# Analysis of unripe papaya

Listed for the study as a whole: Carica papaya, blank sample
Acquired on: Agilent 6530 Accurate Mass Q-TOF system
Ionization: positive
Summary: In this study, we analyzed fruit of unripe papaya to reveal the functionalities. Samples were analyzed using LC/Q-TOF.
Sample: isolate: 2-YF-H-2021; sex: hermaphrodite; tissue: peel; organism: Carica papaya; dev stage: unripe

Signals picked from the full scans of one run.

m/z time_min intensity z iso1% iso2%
182.970 28.86 1.4e3 - - -
924.015 28.87 2.4e3 - - -
149.028 28.88 1.3e3 - - -
694.142 28.88 1.5e3 - - -
353.268 28.91 2.9e3 1 24 -
537.301 28.92 2.7e3 1 31 -
239.126 28.93 2.5e3 - - -
158.967 28.95 2.0e3 - - -
59.056 28.95 1.4e3 - - -
199.165 28.99 1.6e3 - - -
163.131 28.99 1.8e3 - - -
102.090 29.00 1.2e3 - - -
408.308 29.03 1.3e3 - - -
167.071 29.03 2.5e3 - - -
274.272 29.04 1.3e3 - - -
215.162 29.07 2.0e3 - - -
199.166 29.07 1.5e3 - - -
127.111 29.08 1.3e3 - - -
408.305 29.08 1.3e3 - - -
694.139 29.10 1.4e3 - - -
103.956 29.14 1.2e3 - - -
182.972 29.17 1.4e3 - - -
185.096 29.17 1.2e3 - - -
302.232 29.18 1.3e3 - - -
158.968 29.18 1.9e3 - - -
228.197 29.19 1.4e3 - - -
924.015 29.20 2.2e3 - - -
199.168 29.20 1.4e3 - - -
111.117 29.22 1.2e3 - - -
111.116 29.23 1.4e3 - - -
158.968 29.24 1.8e3 - - -
223.063 29.25 1.2e3 - - -
694.143 29.26 1.4e3 - - -
228.196 29.26 1.4e3 - - -
237.183 29.28 1.6e3 - - -
223.065 29.28 1.1e3 - - -
297.081 29.29 1.3e3 - - -
199.168 29.29 1.5e3 - - -
185.098 29.30 1.3e3 - - -
158.081 29.32 1.5e3 - - -
182.969 29.33 1.3e3 - - -
694.139 29.34 1.4e3 - - -
228.192 29.34 1.2e3 - - -
230.246 29.37 1.5e3 - - -
182.974 29.40 1.2e3 - - -
185.094 29.41 1.3e3 - - -
228.196 29.41 1.2e3 - - -
105.034 29.42 1.4e3 - - -
924.014 29.43 2.2e3 - - -
163.129 29.45 1.5e3 - - -
158.153 29.47 1.3e3 - - -
228.198 29.48 1.2e3 - - -
185.094 29.49 1.6e3 - - -
694.144 29.49 1.4e3 - - -
182.970 29.50 1.2e3 - - -
572.435 29.53 1.1e3 - - -
102.092 29.57 1.2e3 - - -
528.408 29.58 1.4e3 - - -
158.155 29.59 1.4e3 - - -
230.246 29.60 1.5e3 - - -
158.967 29.62 1.9e3 - - -
694.140 29.62 1.3e3 - - -
228.195 29.64 1.7e3 - - -
60.045 29.64 1.2e3 - - -
158.083 29.65 1.2e3 - - -
182.969 29.66 1.6e3 - - -
185.099 29.67 1.2e3 - - -
158.080 29.67 1.2e3 - - -
694.140 29.68 1.3e3 - - -
449.328 29.69 1.3e3 - - -
274.273 29.71 1.3e3 - - -
286.309 29.71 1.2e3 - - -
163.131 29.73 1.9e3 - - -
239.128 29.74 2.9e3 - - -
60.045 29.74 1.2e3 - - -
304.297 29.76 1.4e3 - - -
158.967 29.77 1.6e3 - - -
219.196 29.77 2.1e3 - - -
427.316 29.77 1.4e3 - - -
182.970 29.77 1.4e3 - - -
228.196 29.79 1.5e3 - - -
427.312 29.79 1.4e3 - - -
185.094 29.81 1.7e3 - - -
304.298 29.81 1.4e3 - - -
182.970 29.82 1.2e3 - - -
314.286 29.83 1.6e3 - - -
158.969 29.83 1.8e3 - - -
103.955 29.83 1.3e3 - - -
408.307 29.84 1.2e3 - - -
314.282 29.85 1.7e3 - - -
268.162 29.85 1.5e3 - - -
163.133 29.86 1.6e3 - - -
105.034 29.86 1.2e3 - - -
289.142 29.87 1.7e3 - - -
304.302 29.87 1.3e3 - - -
440.357 29.87 1.7e3 - - -
396.335 29.87 1.5e3 - - -
748.038 29.88 1.4e3 - - -
197.097 29.88 1.3e3 - - -
284.186 29.88 1.9e3 - - -
230.246 29.88 1.3e3 - - -
158.967 29.91 1.8e3 - - -
405.300 29.91 1.8e3 - - -
182.969 29.92 1.4e3 - - -
304.297 29.92 1.3e3 - - -
694.141 29.94 1.5e3 - - -
274.274 29.94 1.3e3 - - -
408.308 29.95 1.2e3 - - -
748.540 29.98 2.6e3 1 51 -
924.014 29.99 2.2e3 - - -
163.131 30.00 1.6e3 - - -
304.299 30.00 1.3e3 - - -
396.330 30.02 1.7e3 - - -
103.956 30.02 1.2e3 - - -
185.093 30.03 1.7e3 - - -
267.157 30.03 1.4e3 - - -
408.308 30.04 1.2e3 - - -
158.967 30.05 1.7e3 - - -
185.097 30.05 1.4e3 - - -
352.304 30.06 1.2e3 - - -
396.333 30.06 1.4e3 - - -
149.024 30.06 1.2e3 - - -
308.278 30.07 1.3e3 - - -
97.968 30.07 1.3e3 - - -
247.227 30.08 1.4e3 - - -
158.153 30.09 1.5e3 - - -
185.094 30.10 1.7e3 - - -
158.083 30.10 1.2e3 - - -
59.058 30.13 1.8e3 - - -
163.130 30.13 1.6e3 - - -
396.331 30.13 1.4e3 - - -
247.227 30.14 1.3e3 - - -
158.968 30.15 1.5e3 - - -
158.081 30.17 1.5e3 - - -
229.146 30.19 1.6e3 - - -
396.330 30.21 1.4e3 - - -
185.097 30.22 1.6e3 - - -
60.045 30.22 1.2e3 - - -
229.143 30.22 2.1e3 - - -
228.195 30.22 1.5e3 - - -
440.357 30.23 1.7e3 - - -
199.168 30.23 1.2e3 - - -
182.968 30.24 1.1e3 - - -
158.080 30.25 1.4e3 - - -
484.383 30.25 1.7e3 - - -
158.152 30.26 1.2e3 - - -
239.131 30.27 2.7e3 - - -
674.502 30.27 1.2e3 - - -
694.141 30.28 1.5e3 - - -
440.355 30.29 1.3e3 - - -
599.434 30.30 1.5e3 - - -
185.093 30.31 1.4e3 - - -
484.387 30.32 1.4e3 - - -
694.136 30.32 1.4e3 - - -
182.965 30.34 1.4e3 - - -
274.272 30.35 1.2e3 - - -
748.040 30.35 1.2e3 - - -
182.969 30.40 1.3e3 - - -
228.194 30.40 1.3e3 - - -
630.478 30.41 1.6e3 - - -
630.473 30.41 1.4e3 - - -
555.408 30.42 1.9e3 - - -
230.247 30.43 1.5e3 - - -
239.130 30.43 2.7e3 - - -
185.097 30.44 1.7e3 - - -
158.967 30.45 1.6e3 - - -
352.304 30.46 1.3e3 - - -
193.144 30.46 1.2e3 - - -
207.173 30.47 2.9e3 - - -
158.081 30.48 1.6e3 - - -
230.250 30.49 1.2e3 - - -
185.095 30.50 1.6e3 - - -
226.213 30.50 1.5e3 - - -
511.383 30.52 2.4e3 - - -
924.014 30.52 2.1e3 - - -
158.152 30.53 1.2e3 - - -
163.131 30.55 1.6e3 - - -
185.098 30.56 1.4e3 - - -
402.357 30.57 2.4e3 - - -
228.196 30.57 1.7e3 - - -
185.093 30.58 1.7e3 - - -
60.045 30.59 1.4e3 - - -
408.308 30.59 1.2e3 - - -
352.307 30.61 1.5e3 - - -
279.231 30.61 1.5e3 - - -
352.305 30.62 1.4e3 - - -
467.357 30.65 2.9e3 - - -
185.096 30.67 1.5e3 - - -
182.964 30.68 1.6e3 - - -
274.274 30.68 1.3e3 - - -
694.141 30.69 1.8e3 - - -
586.450 30.69 1.8e3 - - -
97.968 30.70 1.2e3 - - -
158.968 30.71 1.3e3 - - -
185.098 30.72 1.4e3 - - -
542.424 30.74 2.4e3 - - -
182.966 30.74 1.5e3 - - -
660.488 30.74 1.6e3 - - -
924.015 30.75 2.3e3 - - -
694.141 30.75 1.4e3 - - -
445.312 30.75 1.2e3 - - -
185.096 30.75 1.5e3 - - -
454.370 30.77 1.2e3 - - -
408.308 30.77 1.4e3 - - -
158.965 30.79 1.6e3 - - -
158.153 30.81 1.3e3 - - -
274.272 30.82 1.2e3 - - -
185.097 30.83 1.5e3 - - -
228.196 30.84 1.6e3 - - -
401.288 30.85 1.7e3 - - -
748.035 30.85 1.3e3 - - -
694.135 30.86 1.3e3 - - -
158.081 30.87 1.7e3 - - -
185.091 30.88 1.7e3 - - -
398.339 30.88 1.5e3 - - -
228.193 30.88 1.4e3 - - -
274.272 30.88 1.3e3 - - -
158.969 30.89 1.3e3 - - -
498.398 30.90 2.9e3 1 28 -
230.247 30.90 1.6e3 - - -
357.263 30.94 1.4e3 - - -
228.194 30.95 1.6e3 - - -
292.259 30.96 1.6e3 - - -
185.095 30.96 1.6e3 - - -
357.260 30.96 1.4e3 - - -
182.965 30.98 1.5e3 - - -
313.235 30.98 1.9e3 - - -
309.282 30.99 2.9e3 - - -
218.210 31.01 1.3e3 - - -
185.099 31.02 1.2e3 - - -
182.965 31.04 1.5e3 - - -
158.967 31.04 1.3e3 - - -
107.071 31.04 1.2e3 - - -
269.208 31.06 2.9e3 - - -
694.137 31.06 1.3e3 - - -
274.273 31.06 1.4e3 - - -
185.096 31.08 1.7e3 - - -
408.310 31.08 1.4e3 - - -
748.035 31.08 1.3e3 - - -
291.129 31.09 1.3e3 - - -
542.425 31.10 1.4e3 - - -
441.357 31.11 1.2e3 - - -
274.274 31.12 1.3e3 - - -
158.970 31.14 1.2e3 - - -
485.386 31.15 1.3e3 - - -
228.195 31.16 2.0e3 - - -
408.310 31.17 1.4e3 - - -
291.125 31.18 1.2e3 - - -
924.019 31.18 2.1e3 - - -
193.146 31.19 1.3e3 - - -
230.246 31.19 1.7e3 - - -
185.094 31.19 1.6e3 - - -
158.967 31.20 1.5e3 - - -
335.280 31.20 2.5e3 - - -
441.363 31.20 1.2e3 - - -
272.256 31.20 3.0e3 - - -
218.210 31.21 1.2e3 - - -
924.013 31.23 2.2e3 - - -
616.462 31.23 1.9e3 - - -
694.143 31.23 1.5e3 - - -
158.152 31.27 1.4e3 - - -
295.225 31.27 1.3e3 - - -
185.095 31.28 2.1e3 - - -
660.488 31.30 1.2e3 - - -
163.131 31.30 1.6e3 - - -
366.319 31.30 2.3e3 - - -
239.129 31.31 3.0e3 - - -
322.294 31.31 1.5e3 - - -
230.249 31.32 1.4e3 - - -
218.211 31.32 1.4e3 - - -
247.226 31.33 2.4e3 - - -
366.317 31.35 2.4e3 - - -
804.492 31.35 1.1e3 - - -
102.091 31.35 1.4e3 - - -
441.361 31.35 1.2e3 - - -
291.252 31.36 1.8e3 - - -
163.130 31.36 1.7e3 - - -
349.295 31.36 1.5e3 - - -
694.141 31.37 1.5e3 - - -
261.242 31.38 1.4e3 - - -
408.308 31.38 1.4e3 - - -
274.271 31.38 1.2e3 - - -
349.294 31.40 1.6e3 - - -
182.968 31.40 1.3e3 - - -
228.196 31.40 2.5e3 - - -
688.518 31.41 1.2e3 - - -
366.320 31.42 2.5e3 - - -
230.246 31.42 1.3e3 - - -
322.293 31.42 2.4e3 - - -
498.400 31.43 1.2e3 - - -
182.963 31.45 1.3e3 - - -
185.095 31.45 1.9e3 - - -
760.462 31.46 1.3e3 1 60 -
644.494 31.48 1.9e3 - - -
408.308 31.50 1.3e3 - - -
158.968 31.51 1.3e3 - - -
230.247 31.52 1.5e3 - - -
247.227 31.52 1.8e3 - - -
408.312 31.53 1.5e3 - - -
185.098 31.54 1.7e3 - - -
305.272 31.54 1.9e3 - - -
305.269 31.56 1.9e3 - - -
295.226 31.57 2.1e3 - - -
716.439 31.57 1.2e3 - - -
600.469 31.61 1.8e3 - - -
278.268 31.62 1.6e3 - - -
408.305 31.62 1.1e3 - - -
158.965 31.62 1.2e3 - - -
600.466 31.63 2.1e3 - - -
193.143 31.63 1.2e3 - - -
182.964 31.64 1.3e3 - - -
157.063 31.64 1.2e3 - - -
366.320 31.64 1.6e3 - - -
408.311 31.65 1.2e3 - - -
185.094 31.66 1.9e3 - - -
163.130 31.68 1.4e3 - - -
924.021 31.69 1.9e3 - - -
158.965 31.69 1.2e3 - - -
278.271 31.69 1.3e3 - - -
158.153 31.69 1.4e3 - - -
308.279 31.70 1.7e3 - - -
694.142 31.72 1.6e3 - - -
408.311 31.72 1.3e3 - - -
295.225 31.72 1.3e3 - - -
278.266 31.72 1.3e3 - - -
305.268 31.72 1.5e3 - - -
163.131 31.75 1.8e3 - - -
364.286 31.76 1.2e3 - - -
305.276 31.78 1.4e3 - - -
291.252 31.78 1.4e3 - - -
218.212 31.79 1.6e3 - - -
748.036 31.79 1.3e3 - - -
277.180 31.80 1.8e3 - - -
322.293 31.80 1.5e3 - - -
556.440 31.81 2.6e3 1 31 -
304.299 31.81 1.2e3 - - -
410.343 31.81 1.1e3 - - -
366.320 31.82 1.4e3 - - -
230.247 31.82 1.7e3 - - -
247.227 31.83 1.6e3 - - -
182.964 31.84 1.2e3 - - -
158.151 31.86 1.4e3 - - -
218.210 31.88 1.4e3 - - -
274.273 31.88 1.2e3 - - -
185.096 31.91 2.1e3 - - -
122.964 31.91 1.3e3 - - -
335.278 31.91 1.2e3 - - -
305.272 31.93 1.2e3 - - -
158.967 31.96 1.3e3 - - -
291.252 31.96 1.4e3 - - -
182.963 31.96 1.3e3 - - -
185.095 31.97 1.7e3 - - -
158.153 31.97 1.4e3 - - -
748.035 31.97 1.6e3 - - -
410.346 31.97 1.5e3 - - -
304.297 31.98 1.2e3 - - -
228.196 31.98 1.8e3 - - -
308.278 31.98 1.4e3 - - -
365.137 31.99 1.6e3 - - -
185.099 31.99 1.7e3 - - -
343.153 32.00 2.0e3 - - -
259.190 32.01 2.6e3 - - -
158.151 32.01 1.3e3 - - -
335.277 32.01 1.5e3 - - -
274.272 32.02 1.7e3 - - -
308.278 32.05 1.4e3 - - -
247.228 32.06 1.2e3 - - -
408.308 32.08 1.4e3 - - -
182.965 32.08 1.3e3 - - -
261.241 32.09 1.9e3 - - -
660.488 32.10 1.2e3 - - -
297.082 32.11 1.8e3 - - -
513.417 32.11 1.3e3 - - -
396.329 32.11 2.9e3 - - -
230.247 32.11 1.8e3 - - -
158.153 32.12 1.3e3 - - -
304.300 32.12 1.2e3 - - -
218.211 32.13 1.5e3 - - -
371.101 32.13 1.4e3 - - -
444.388 32.13 1.3e3 - - -
365.137 32.14 2.6e3 - - -
247.227 32.14 1.2e3 - - -
600.465 32.14 1.2e3 - - -
694.141 32.15 1.8e3 - - -
163.130 32.15 1.8e3 - - -
360.182 32.15 1.2e3 - - -
512.414 32.16 2.9e3 - - -
274.276 32.16 1.4e3 - - -
308.279 32.18 1.2e3 - - -
193.145 32.18 1.2e3 - - -
158.965 32.19 1.2e3 - - -
185.095 32.20 1.9e3 - - -
218.211 32.20 1.2e3 - - -
616.461 32.23 1.8e3 1 36 -
185.096 32.23 2.0e3 - - -
103.956 32.23 1.3e3 - - -
327.381 32.24 2.4e3 - - -
408.308 32.24 1.4e3 - - -
304.297 32.24 1.3e3 - - -
230.246 32.27 1.7e3 - - -
